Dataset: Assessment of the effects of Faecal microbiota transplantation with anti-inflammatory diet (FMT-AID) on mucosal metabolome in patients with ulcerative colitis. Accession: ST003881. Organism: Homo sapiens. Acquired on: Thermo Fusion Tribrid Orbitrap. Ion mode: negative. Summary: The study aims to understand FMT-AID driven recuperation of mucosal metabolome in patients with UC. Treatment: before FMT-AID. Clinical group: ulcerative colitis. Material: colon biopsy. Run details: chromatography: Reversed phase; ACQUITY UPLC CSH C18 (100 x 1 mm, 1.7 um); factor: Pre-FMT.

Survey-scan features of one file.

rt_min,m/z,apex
1.77,299.731,8.6e4
1.77,445.676,3.9e4
1.77,351.862,3.4e4
1.77,176.884,3.0e4
1.77,237.936,2.7e4
1.77,282.917,2.1e4
1.77,199.873,2.0e4
1.77,240.028,1.7e4
1.77,326.065,1.6e4
1.77,93.008,1.6e4
1.80,197.814,2.3e5
1.80,315.885,1.2e5
1.80,317.882,7.9e4
1.80,105.019,6.6e4
1.80,247.965,4.8e4
1.80,221.825,4.5e4
1.80,243.953,4.2e4
1.80,121.944,4.1e4
1.80,182.023,3.7e4
1.80,223.822,3.3e4
1.80,188.856,3.3e4
1.80,206.049,2.8e4
1.80,380.988,2.5e4
1.80,270.961,2.4e4
1.80,253.982,2.1e4
1.80,249.962,1.8e4
1.80,201.870,1.8e4
1.83,125.873,2.1e5
1.83,161.850,1.9e5
1.83,163.847,1.7e5
1.83,214.988,1.6e5
1.83,177.845,1.6e5
1.83,203.844,1.4e5
1.83,122.894,1.3e5
1.83,179.842,1.3e5
1.83,267.953,8.7e4
1.83,279.767,7.9e4
1.83,241.793,7.8e4
1.83,248.979,7.6e4
1.83,159.860,7.5e4
1.83,211.831,6.5e4
1.83,216.854,6.1e4
1.83,243.791,5.5e4
1.83,165.844,5.4e4
1.83,200.040,5.1e4
1.83,129.032,5.1e4
1.83,181.839,4.9e4
1.83,206.840,4.8e4
1.83,189.871,4.5e4
1.83,216.985,4.3e4
1.83,124.891,3.7e4
1.83,89.026,3.1e4
1.83,337.019,3.0e4
1.83,250.976,2.9e4
1.83,255.909,2.9e4
1.83,170.871,2.8e4
1.83,232.859,2.6e4
1.83,277.913,2.4e4
1.83,172.868,1.9e4
1.83,421.006,1.9e4
1.86,225.846,2.7e5
1.86,225.897,2.5e5
1.86,226.012,2.3e5
1.86,220.855,2.0e5
1.86,225.017,1.9e5
1.86,185.875,1.7e5
1.86,247.994,1.3e5
1.86,119.947,1.3e5
1.86,197.815,1.3e5
1.86,257.078,1.1e5
1.86,262.929,9.7e4
1.86,222.811,9.2e4
1.86,277.770,8.9e4
1.86,187.873,8.8e4
1.86,173.093,8.7e4
1.86,295.094,8.3e4
1.86,227.894,7.4e4
1.86,135.902,6.8e4
1.86,202.072,5.9e4
1.86,339.854,5.3e4
1.86,219.932,5.0e4
1.86,341.851,4.8e4
1.86,189.861,4.4e4
1.86,219.863,4.3e4
1.86,264.926,3.9e4
1.86,184.879,3.8e4
1.86,124.895,3.3e4
1.86,253.908,3.3e4
1.86,235.919,3.2e4
1.86,312.912,2.9e4
1.86,310.969,2.7e4
1.86,233.878,2.7e4
1.86,281.764,2.4e4
1.86,323.903,2.2e4
1.86,231.863,2.2e4
1.86,181.917,2.0e4
1.86,242.888,1.9e4
1.86,231.854,1.8e4
1.89,254.897,1.9e5
1.89,279.060,1.7e5
1.89,222.830,1.6e5
1.89,224.827,1.4e5
1.89,219.846,1.2e5
1.89,247.985,1.1e5
1.89,213.889,8.8e4
1.89,265.851,8.3e4
1.89,229.882,8.1e4
1.89,119.907,7.9e4
1.89,221.843,7.6e4
1.89,215.886,6.6e4
1.89,294.868,6.6e4
1.89,253.827,6.0e4
1.89,231.880,5.0e4
1.89,267.848,4.8e4
1.89,189.858,4.7e4
1.89,275.880,4.0e4
1.89,217.119,3.9e4
1.89,298.906,3.9e4
1.89,261.814,3.4e4
1.89,176.875,3.3e4
1.89,256.895,3.2e4
1.89,312.927,2.9e4
1.89,199.899,2.8e4
1.89,361.877,2.7e4
1.89,300.903,2.6e4
1.89,341.899,2.2e4
1.89,137.899,2.1e4
1.89,256.847,1.8e4
1.92,208.985,2.4e5
1.92,286.882,1.4e5
1.92,272.958,1.3e5
1.92,163.897,1.1e5
1.92,348.889,9.9e4
1.92,197.902,8.8e4
1.92,155.046,8.1e4
1.92,187.861,7.9e4
1.92,350.886,7.4e4
1.92,256.822,6.5e4
1.92,210.982,6.1e4
1.92,258.819,6.0e4
1.92,181.947,5.9e4
1.92,275.998,5.3e4
1.92,372.974,4.8e4
1.92,226.824,4.7e4
1.92,229.874,4.3e4
1.92,242.007,4.2e4
1.92,165.894,3.9e4
1.92,341.909,3.1e4
1.92,394.956,3.1e4
1.92,284.927,3.1e4
1.92,166.975,2.9e4
1.92,288.988,2.8e4
1.92,396.130,2.7e4
1.92,310.979,2.6e4
1.92,159.965,2.4e4
1.92,189.000,2.4e4
1.92,309.990,2.1e4
1.92,229.961,2.1e4
1.92,110.976,2.0e4
1.92,410.048,1.7e4
1.92,297.980,1.7e4
1.95,246.935,2.9e5
1.95,87.009,2.9e5
1.95,302.051,2.6e5
1.95,227.961,2.5e5
1.95,213.013,2.4e5
1.95,248.932,8.1e4
1.95,187.003,7.8e4
1.95,290.945,7.8e4
1.95,210.958,7.5e4
1.95,184.955,3.6e4
1.95,257.994,3.5e4
1.95,191.031,3.3e4
1.95,287.942,3.2e4
1.95,306.927,3.1e4
1.95,167.021,2.9e4
1.95,268.963,2.7e4
1.95,280.984,2.4e4
1.95,177.040,1.9e4
1.95,274.984,1.8e4
1.98,152.023,2.6e5
1.98,114.934,2.3e5
1.98,219.014,2.2e5
1.98,133.051,2.2e5
1.98,360.153,2.1e5
1.98,249.003,2.0e5
1.98,236.004,1.4e5
1.98,108.020,1.1e5
1.98,151.030,1.1e5
1.98,238.025,1.0e5
1.98,303.060,7.8e4
1.98,270.976,6.7e4
1.98,204.942,6.6e4
1.98,270.985,6.6e4
1.98,408.027,6.5e4
1.98,128.039,5.4e4
1.98,151.031,5.3e4
1.98,327.998,5.3e4
1.98,126.905,3.9e4
1.98,247.094,3.7e4
